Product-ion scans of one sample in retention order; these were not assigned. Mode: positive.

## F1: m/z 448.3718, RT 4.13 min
| Product m/z | relative abundance |
| ---: | ---: |
| 128.079 | 1481 |
| 161.143 | 281 |
| 273.240 | 291 |
| 430.361 | 10000 |
| 431.364 | 3142 |
| 432.367 | 448 |

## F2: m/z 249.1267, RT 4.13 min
| Product m/z | relative abundance |
| ---: | ---: |
| 91.059 | 487 |
| 98.981 | 5669 |
| 103.061 | 420 |
| 107.056 | 10000 |
| 107.091 | 369 |
| 116.994 | 2252 |
| 119.096 | 494 |
| 120.090 | 412 |
| 133.073 | 581 |
| 135.006 | 1577 |
| 137.070 | 1052 |
| 143.095 | 412 |
| 147.092 | 498 |
| 147.127 | 553 |
| 149.107 | 467 |
| 151.070 | 522 |
| 159.006 | 671 |
| 170.079 | 683 |
| 177.020 | 974 |
| 178.090 | 463 |
| 179.039 | 432 |
| 182.165 | 1912 |
| 185.060 | 648 |
| 187.042 | 396 |
| 189.054 | 381 |
| 197.025 | 742 |
| 215.039 | 369 |
| 249.127 | 1825 |

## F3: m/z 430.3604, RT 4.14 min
| Product m/z | relative abundance |
| ---: | ---: |
| 83.090 | 156 |
| 89.066 | 386 |
| 107.058 | 258 |
| 107.092 | 171 |
| 126.101 | 239 |
| 128.079 | 2554 |
| 129.085 | 174 |
| 133.094 | 353 |
| 135.125 | 174 |
| 140.117 | 171 |
| 145.112 | 167 |
| 156.113 | 217 |
| 161.143 | 487 |
| 177.124 | 152 |
| 180.116 | 174 |
| 233.095 | 439 |
| 242.091 | 164 |
| 255.228 | 204 |
| 273.240 | 301 |
| 274.243 | 137 |
| 283.105 | 144 |
| 301.119 | 147 |
| 326.179 | 264 |
| 357.165 | 165 |
| 401.164 | 597 |
| 428.264 | 184 |
| 428.336 | 211 |
| 430.360 | 10000 |

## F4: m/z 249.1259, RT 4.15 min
| Product m/z | relative abundance |
| ---: | ---: |
| 95.055 | 271 |
| 98.981 | 5229 |
| 105.050 | 320 |
| 107.056 | 10000 |
| 108.060 | 300 |
| 116.993 | 2291 |
| 133.074 | 493 |
| 135.006 | 1074 |
| 147.089 | 950 |
| 153.017 | 412 |
| 159.006 | 1155 |
| 169.028 | 204 |
| 170.078 | 548 |
| 177.019 | 656 |
| 182.166 | 307 |
| 183.047 | 201 |
| 207.139 | 208 |
| 249.128 | 400 |

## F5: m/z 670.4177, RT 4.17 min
| Product m/z | relative abundance |
| ---: | ---: |
| 87.050 | 361 |
| 89.065 | 1664 |
| 102.073 | 399 |
| 107.057 | 310 |
| 124.087 | 292 |
| 133.095 | 2791 |
| 144.087 | 580 |
| 146.106 | 239 |
| 166.101 | 431 |
| 177.123 | 1181 |
| 180.113 | 434 |
| 188.114 | 325 |
| 221.152 | 263 |
| 337.128 | 213 |
| 339.148 | 459 |
| 351.236 | 247 |
| 355.146 | 525 |
| 357.160 | 2080 |
| 358.164 | 248 |
| 365.220 | 236 |
| 381.162 | 334 |
| 501.211 | 4827 |
| 502.212 | 1013 |
| 611.692 | 361 |
| 667.417 | 991 |
| 667.909 | 311 |
| 668.414 | 488 |
| 670.419 | 10000 |

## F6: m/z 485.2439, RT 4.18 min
| Product m/z | relative abundance |
| ---: | ---: |
| 89.065 | 884 |
| 107.056 | 811 |
| 108.087 | 308 |
| 133.074 | 988 |
| 133.094 | 1080 |
| 144.086 | 686 |
| 159.007 | 321 |
| 165.064 | 282 |
| 166.101 | 298 |
| 168.112 | 1132 |
| 177.123 | 851 |
| 180.114 | 499 |
| 195.077 | 370 |
| 207.069 | 284 |
| 233.086 | 426 |
| 247.102 | 292 |
| 251.099 | 537 |
| 277.112 | 295 |
| 293.204 | 363 |
| 359.218 | 346 |
| 455.208 | 381 |
| 481.955 | 1412 |
| 482.290 | 3376 |
| 482.958 | 525 |
| 483.249 | 340 |
| 483.289 | 1059 |
| 483.329 | 740 |
| 485.245 | 10000 |

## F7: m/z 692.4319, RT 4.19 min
| Product m/z | relative abundance |
| ---: | ---: |
| 89.065 | 909 |
| 102.075 | 165 |
| 124.090 | 178 |
| 133.094 | 1582 |
| 144.085 | 685 |
| 146.106 | 157 |
| 166.101 | 357 |
| 177.124 | 859 |
| 180.112 | 233 |
| 188.116 | 182 |
| 221.152 | 195 |
| 262.124 | 1113 |
| 303.188 | 275 |
| 347.210 | 144 |
| 349.181 | 197 |
| 349.222 | 320 |
| 351.238 | 1016 |
| 355.119 | 151 |
| 365.160 | 242 |
| 365.215 | 339 |
| 367.234 | 190 |
| 375.205 | 295 |
| 379.195 | 157 |
| 396.295 | 175 |
| 689.422 | 566 |
| 689.928 | 737 |
| 690.424 | 503 |
| 692.432 | 10000 |

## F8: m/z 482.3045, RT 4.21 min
| Product m/z | relative abundance |
| ---: | ---: |
| 73.033 | 1774 |
| 89.066 | 8185 |
| 133.071 | 3957 |
| 133.094 | 10000 |
| 144.086 | 3569 |
| 166.101 | 2815 |
| 174.084 | 1358 |
| 177.124 | 5803 |
| 180.113 | 7161 |
| 196.097 | 1616 |
| 207.066 | 1378 |
| 221.149 | 1441 |
| 233.085 | 2926 |
| 240.127 | 2026 |
| 247.100 | 3306 |
| 251.098 | 2005 |
| 277.115 | 1763 |
| 289.114 | 4981 |
| 421.181 | 1664 |
| 479.289 | 6039 |
| 480.291 | 2414 |
| 480.332 | 1576 |

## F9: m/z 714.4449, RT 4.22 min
| Product m/z | relative abundance |
| ---: | ---: |
| 87.050 | 85 |
| 89.065 | 571 |
| 102.074 | 151 |
| 117.098 | 96 |
| 131.078 | 84 |
| 133.095 | 834 |
| 144.086 | 424 |
| 166.100 | 352 |
| 177.123 | 400 |
| 180.113 | 128 |
| 188.116 | 205 |
| 221.152 | 124 |
| 255.223 | 81 |
| 335.205 | 101 |
| 351.235 | 253 |
| 367.196 | 124 |
| 367.225 | 147 |
| 375.205 | 90 |
| 385.211 | 104 |
| 391.211 | 86 |
| 401.214 | 76 |
| 539.319 | 142 |
| 540.324 | 85 |
| 711.441 | 711 |
| 711.939 | 382 |
| 712.434 | 305 |
| 712.932 | 77 |
| 714.446 | 10000 |

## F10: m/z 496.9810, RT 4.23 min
| Product m/z | relative abundance |
| ---: | ---: |
| 89.064 | 7085 |
| 102.074 | 1260 |
| 124.088 | 1295 |
| 133.094 | 8364 |
| 137.071 | 1428 |
| 144.086 | 4007 |
| 166.100 | 2263 |
| 177.123 | 5341 |
| 180.114 | 2537 |
| 196.099 | 1626 |
| 207.067 | 2163 |
| 218.113 | 1239 |
| 221.152 | 1572 |
| 233.086 | 1881 |
| 240.128 | 1249 |
| 251.095 | 2136 |
| 277.113 | 2274 |
| 396.348 | 1203 |
| 398.364 | 2304 |
| 414.361 | 1997 |
| 416.377 | 10000 |
| 417.379 | 2498 |
| 494.312 | 3778 |
| 495.316 | 3918 |

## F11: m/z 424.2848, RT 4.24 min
| Product m/z | relative abundance |
| ---: | ---: |
| 83.090 | 353 |
| 126.098 | 818 |
| 132.089 | 1263 |
| 163.087 | 473 |
| 180.114 | 370 |
| 218.131 | 2683 |
| 219.131 | 319 |
| 221.122 | 295 |
| 225.151 | 290 |
| 229.088 | 429 |
| 239.168 | 526 |
| 247.100 | 1646 |
| 253.091 | 368 |
| 256.150 | 316 |
| 267.138 | 431 |
| 271.101 | 1482 |
| 282.166 | 614 |
| 289.114 | 1617 |
| 290.117 | 310 |
| 298.186 | 836 |
| 299.193 | 10000 |
| 300.197 | 2001 |
| 301.208 | 1087 |
| 421.249 | 1022 |
| 421.282 | 869 |
| 422.253 | 451 |
| 422.284 | 539 |
| 424.284 | 3516 |

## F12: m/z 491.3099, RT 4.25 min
| Product m/z | relative abundance |
| ---: | ---: |
| 73.033 | 2055 |
| 80.058 | 1958 |
| 89.065 | 6699 |
| 102.073 | 2278 |
| 124.088 | 2438 |
| 133.094 | 10000 |
| 144.086 | 1906 |
| 166.100 | 1488 |
| 174.083 | 1826 |
| 177.124 | 3926 |
| 180.111 | 2119 |
| 196.098 | 1637 |
| 218.117 | 1076 |
| 221.150 | 1311 |
| 233.093 | 1242 |
| 247.103 | 1139 |
| 267.175 | 1036 |
| 277.116 | 1059 |
| 367.144 | 1426 |
| 416.377 | 2885 |
| 429.254 | 1196 |
| 447.263 | 1105 |
| 472.373 | 3629 |
| 475.295 | 1265 |
| 488.276 | 1070 |
| 488.361 | 1506 |
| 489.277 | 5214 |
| 489.338 | 3177 |

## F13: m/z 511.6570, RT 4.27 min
| Product m/z | relative abundance |
| ---: | ---: |
| 89.065 | 6950 |
| 124.087 | 2145 |
| 133.093 | 10000 |
| 134.096 | 1389 |
| 137.071 | 1594 |
| 144.086 | 3402 |
| 146.102 | 1065 |
| 166.101 | 3775 |
| 177.123 | 5494 |
| 180.112 | 1201 |
| 188.114 | 1308 |
| 221.151 | 1707 |
| 233.087 | 1506 |
| 251.093 | 1845 |
| 267.173 | 1365 |
| 277.111 | 1434 |
| 481.288 | 1274 |
| 509.308 | 3750 |
| 509.335 | 4975 |

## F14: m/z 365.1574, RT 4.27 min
| Product m/z | relative abundance |
| ---: | ---: |
| 95.091 | 1047 |
| 119.091 | 1234 |
| 121.072 | 837 |
| 121.108 | 1328 |
| 125.066 | 808 |
| 139.124 | 765 |
| 163.083 | 1047 |
| 180.110 | 1920 |
| 211.158 | 772 |
| 225.124 | 1198 |
| 235.104 | 830 |
| 243.113 | 1155 |
| 247.098 | 953 |
| 249.164 | 1508 |
| 251.135 | 823 |
| 263.099 | 1689 |
| 267.082 | 1105 |
| 267.171 | 1270 |
| 305.191 | 1003 |
| 307.202 | 924 |
| 319.207 | 917 |
| 347.204 | 1343 |
| 349.221 | 3313 |
| 349.269 | 1790 |
| 363.197 | 7631 |
| 363.236 | 10000 |
| 363.285 | 1047 |
| 365.159 | 8003 |

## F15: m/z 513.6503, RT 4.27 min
| Product m/z | relative abundance |
| ---: | ---: |
| 73.034 | 1353 |
| 80.059 | 864 |
| 87.048 | 1279 |
| 89.065 | 8052 |
| 102.074 | 1970 |
| 124.088 | 2271 |
| 126.098 | 845 |
| 131.054 | 887 |
| 133.094 | 7920 |
| 144.085 | 2444 |
| 146.102 | 1006 |
| 155.109 | 1279 |
| 163.085 | 1152 |
| 166.099 | 1110 |
| 168.114 | 807 |
| 177.123 | 4722 |
| 180.114 | 1660 |
| 207.065 | 895 |
| 215.139 | 964 |
| 221.152 | 1628 |
| 233.089 | 1064 |
| 300.174 | 988 |
| 349.205 | 1099 |
| 393.235 | 869 |
| 481.289 | 1049 |
| 510.346 | 792 |
| 511.304 | 10000 |
| 511.977 | 3203 |

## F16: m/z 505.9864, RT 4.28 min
| Product m/z | relative abundance |
| ---: | ---: |
| 73.033 | 2063 |
| 80.058 | 1539 |
| 89.064 | 6997 |
| 102.074 | 2415 |
| 119.092 | 1570 |
| 124.087 | 2600 |
| 125.104 | 2489 |
| 133.093 | 10000 |
| 137.069 | 1757 |
| 139.084 | 1398 |
| 144.087 | 1503 |
| 151.088 | 1503 |
| 165.103 | 1271 |
| 166.099 | 1532 |
| 177.123 | 2690 |
| 180.113 | 3572 |
| 221.150 | 2272 |
| 233.092 | 2339 |
| 245.154 | 1749 |
| 267.176 | 1644 |
| 277.115 | 1479 |
| 293.192 | 2377 |
| 325.164 | 2063 |
| 443.180 | 1376 |
| 443.356 | 1577 |
| 503.301 | 5874 |
| 504.320 | 2854 |
| 504.356 | 2803 |

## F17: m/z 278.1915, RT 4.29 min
| Product m/z | relative abundance |
| ---: | ---: |
| 69.074 | 1245 |
| 84.086 | 445 |
| 86.102 | 9824 |
| 103.059 | 827 |
| 105.075 | 428 |
| 107.056 | 716 |
| 112.082 | 8687 |
| 113.087 | 621 |
| 119.092 | 504 |
| 123.051 | 4346 |
| 129.078 | 705 |
| 131.057 | 6006 |
| 132.060 | 450 |
| 133.073 | 1912 |
| 137.065 | 417 |
| 147.090 | 2269 |
| 149.069 | 8228 |
| 150.071 | 737 |
| 168.148 | 8301 |
| 193.098 | 1708 |
| 194.099 | 445 |
| 216.952 | 529 |
| 234.964 | 3657 |
| 235.968 | 551 |
| 236.964 | 458 |
| 252.976 | 770 |
| 260.177 | 1581 |
| 278.192 | 10000 |

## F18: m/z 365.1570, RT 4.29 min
| Product m/z | relative abundance |
| ---: | ---: |
| 105.040 | 592 |
| 107.092 | 615 |
| 134.105 | 789 |
| 162.102 | 551 |
| 165.104 | 629 |
| 166.096 | 734 |
| 178.133 | 1638 |
| 180.112 | 10000 |
| 181.115 | 1441 |
| 193.063 | 537 |
| 205.140 | 537 |
| 209.129 | 1404 |
| 220.147 | 1353 |
| 238.158 | 1074 |
| 243.110 | 596 |
| 249.169 | 528 |
| 263.101 | 867 |
| 291.144 | 565 |
| 305.152 | 537 |
| 306.257 | 601 |
| 307.208 | 1170 |
| 347.198 | 862 |
| 349.218 | 1679 |
| 349.265 | 840 |
| 363.199 | 5473 |
| 363.234 | 7040 |
| 363.284 | 812 |
| 365.157 | 5806 |

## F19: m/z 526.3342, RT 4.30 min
| Product m/z | relative abundance |
| ---: | ---: |
| 73.032 | 1362 |
| 89.065 | 6216 |
| 102.074 | 1837 |
| 124.086 | 1375 |
| 126.102 | 1058 |
| 133.093 | 10000 |
| 137.070 | 945 |
| 144.086 | 3411 |
| 146.103 | 1129 |
| 166.099 | 2274 |
| 174.084 | 958 |
| 177.122 | 4443 |
| 180.113 | 1732 |
| 188.113 | 2112 |
| 221.151 | 1965 |
| 251.095 | 1075 |
| 277.113 | 1075 |
| 300.172 | 958 |
| 367.204 | 950 |
| 401.265 | 2457 |
| 523.253 | 1012 |
| 523.320 | 3889 |
| 524.324 | 2795 |

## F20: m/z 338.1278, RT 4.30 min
| Product m/z | relative abundance |
| ---: | ---: |
| 197.023 | 207 |
| 204.061 | 229 |
| 290.230 | 471 |
| 320.241 | 352 |
| 335.203 | 3701 |
| 336.206 | 10000 |
| 336.272 | 309 |
| 338.127 | 446 |

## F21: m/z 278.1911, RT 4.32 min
| Product m/z | relative abundance |
| ---: | ---: |
| 69.072 | 665 |
| 84.086 | 749 |
| 86.101 | 9399 |
| 87.104 | 672 |
| 91.059 | 463 |
| 103.059 | 712 |
| 105.039 | 400 |
| 107.093 | 381 |
| 112.082 | 7158 |
| 123.051 | 4409 |
| 124.054 | 398 |
| 131.056 | 4980 |
| 132.064 | 458 |
| 133.072 | 1567 |
| 147.089 | 2474 |
| 148.092 | 374 |
| 149.068 | 7222 |
| 150.074 | 479 |
| 165.103 | 498 |
| 168.148 | 6851 |
| 169.150 | 526 |
| 181.181 | 521 |
| 193.097 | 1388 |
| 216.955 | 518 |
| 234.965 | 3240 |
| 252.978 | 947 |
| 260.181 | 886 |
| 278.191 | 10000 |

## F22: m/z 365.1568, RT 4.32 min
| Product m/z | relative abundance |
| ---: | ---: |
| 83.089 | 271 |
| 108.085 | 226 |
| 126.098 | 415 |
| 136.120 | 216 |
| 138.099 | 535 |
| 160.121 | 219 |
| 178.132 | 614 |
| 180.112 | 10000 |
| 181.115 | 976 |
| 209.127 | 311 |
| 220.146 | 746 |
| 238.154 | 312 |
| 263.101 | 209 |
| 307.170 | 200 |
| 307.207 | 253 |
| 349.219 | 665 |
| 363.200 | 1481 |
| 363.235 | 1991 |
| 363.288 | 236 |
| 365.159 | 1597 |

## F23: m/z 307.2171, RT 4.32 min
| Product m/z | relative abundance |
| ---: | ---: |
| 83.090 | 684 |
| 95.089 | 279 |
| 105.075 | 311 |
| 107.089 | 227 |
| 108.086 | 300 |
| 110.103 | 275 |
| 119.092 | 500 |
| 121.105 | 239 |
| 122.103 | 7085 |
| 123.110 | 353 |
| 126.099 | 815 |
| 131.091 | 242 |
| 135.087 | 268 |
| 136.120 | 622 |
| 145.110 | 252 |
| 163.083 | 221 |
| 164.116 | 1737 |
| 180.111 | 276 |
| 182.128 | 10000 |
| 183.131 | 603 |
| 203.072 | 234 |
| 217.085 | 255 |
| 247.194 | 1592 |
| 248.196 | 207 |
| 289.241 | 298 |
| 290.229 | 490 |
| 305.160 | 304 |
| 305.191 | 314 |

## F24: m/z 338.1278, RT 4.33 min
| Product m/z | relative abundance |
| ---: | ---: |
| 105.038 | 223 |
| 105.076 | 206 |
| 107.054 | 214 |
| 167.080 | 692 |
| 215.037 | 239 |
| 271.104 | 223 |
| 273.117 | 278 |
| 289.112 | 281 |
| 290.226 | 383 |
| 291.128 | 206 |
| 320.241 | 400 |
| 335.202 | 3665 |
| 336.206 | 10000 |
| 336.273 | 308 |
| 338.128 | 469 |

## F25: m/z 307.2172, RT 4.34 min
| Product m/z | relative abundance |
| ---: | ---: |
| 83.089 | 442 |
| 95.090 | 273 |
| 105.075 | 403 |
| 108.086 | 263 |
| 119.092 | 239 |
| 122.103 | 7803 |
| 123.107 | 672 |
| 126.098 | 916 |
| 136.120 | 465 |
| 137.106 | 216 |
| 150.136 | 242 |
| 151.082 | 234 |
| 164.117 | 1226 |
| 165.101 | 305 |
| 180.112 | 537 |
| 182.128 | 10000 |
| 183.131 | 756 |
| 193.093 | 206 |
| 247.195 | 1636 |
| 290.231 | 259 |
| 305.178 | 370 |

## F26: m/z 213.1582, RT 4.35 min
| Product m/z | relative abundance |
| ---: | ---: |
| 77.043 | 524 |
| 79.058 | 524 |
| 81.074 | 258 |
| 84.965 | 429 |
| 91.055 | 286 |
| 95.054 | 1366 |
| 95.093 | 269 |
| 105.040 | 10000 |
| 106.043 | 833 |
| 107.088 | 341 |
| 109.033 | 263 |
| 109.065 | 286 |
| 110.064 | 286 |
| 133.108 | 635 |
| 135.125 | 481 |
| 137.065 | 303 |
| 149.019 | 295 |
| 149.068 | 4197 |
| 150.069 | 469 |
| 153.032 | 298 |
| 155.051 | 275 |
| 166.133 | 1182 |
| 167.131 | 286 |
| 169.066 | 286 |
| 171.047 | 272 |
| 191.104 | 266 |
| 193.051 | 309 |
| 203.071 | 481 |

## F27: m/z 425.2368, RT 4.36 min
| Product m/z | relative abundance |
| ---: | ---: |
| 83.092 | 165 |
| 123.048 | 260 |
| 125.103 | 322 |
| 126.098 | 199 |
| 143.079 | 146 |
| 180.112 | 277 |
| 189.120 | 147 |
| 199.106 | 148 |
| 209.090 | 1447 |
| 213.158 | 194 |
| 217.156 | 210 |
| 227.143 | 188 |
| 263.093 | 160 |
| 265.120 | 527 |
| 273.115 | 234 |
| 291.129 | 196 |
| 301.204 | 433 |
| 307.170 | 192 |
| 307.261 | 147 |
| 351.234 | 377 |
| 353.265 | 261 |
| 365.221 | 175 |
| 422.247 | 327 |
| 422.279 | 362 |
| 423.230 | 1183 |
| 423.259 | 1376 |
| 423.292 | 983 |
| 425.238 | 10000 |

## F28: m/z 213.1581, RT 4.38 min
| Product m/z | relative abundance |
| ---: | ---: |
| 77.042 | 682 |
| 79.058 | 327 |
| 81.076 | 509 |
| 84.965 | 385 |
| 91.060 | 436 |
| 93.074 | 304 |
| 95.054 | 1333 |
| 105.039 | 10000 |
| 105.075 | 618 |
| 106.040 | 509 |
| 106.057 | 333 |
| 107.089 | 359 |
| 119.089 | 484 |
| 131.010 | 285 |
| 131.092 | 391 |
| 133.109 | 327 |
| 135.123 | 538 |
| 149.069 | 3926 |
| 150.073 | 586 |
| 157.024 | 385 |
| 165.018 | 282 |
| 171.042 | 340 |
| 173.056 | 368 |
| 175.034 | 359 |
| 189.055 | 746 |
| 193.047 | 548 |
| 203.072 | 477 |
| 207.064 | 356 |

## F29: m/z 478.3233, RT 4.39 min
| Product m/z | relative abundance |
| ---: | ---: |
| 180.112 | 208 |
| 251.176 | 216 |
| 261.123 | 324 |
| 267.170 | 225 |
| 380.352 | 10000 |
| 381.355 | 3315 |
| 382.358 | 442 |
| 398.363 | 3018 |
| 399.366 | 1082 |
| 475.258 | 250 |
| 475.294 | 321 |
| 475.347 | 377 |
| 476.303 | 270 |
| 476.351 | 267 |
| 478.325 | 4094 |

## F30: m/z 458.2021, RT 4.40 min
| Product m/z | relative abundance |
| ---: | ---: |
| 91.059 | 1561 |
| 97.033 | 667 |
| 114.062 | 308 |
| 115.045 | 1088 |
| 117.076 | 300 |
| 119.091 | 1810 |
| 120.096 | 296 |
| 126.062 | 759 |
| 127.046 | 928 |
| 145.057 | 809 |
| 146.103 | 1912 |
| 156.075 | 2070 |
| 163.084 | 294 |
| 174.086 | 10000 |
| 175.089 | 1002 |
| 180.114 | 482 |
| 215.032 | 310 |
| 233.091 | 823 |
| 261.124 | 1135 |
| 278.153 | 2156 |
| 279.156 | 352 |
| 309.167 | 508 |
| 440.192 | 531 |
| 455.256 | 650 |
| 455.326 | 524 |
| 456.261 | 403 |
| 456.297 | 306 |
| 458.205 | 326 |

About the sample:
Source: Homo sapiens
MS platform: impact
This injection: clinical group: healthy; method: C18 reverse phase, positive ESI, Bruker Maxis Impact; extract: methanol-water (1:1); material: feces
Project: SEED Grants - - Fecal
Repository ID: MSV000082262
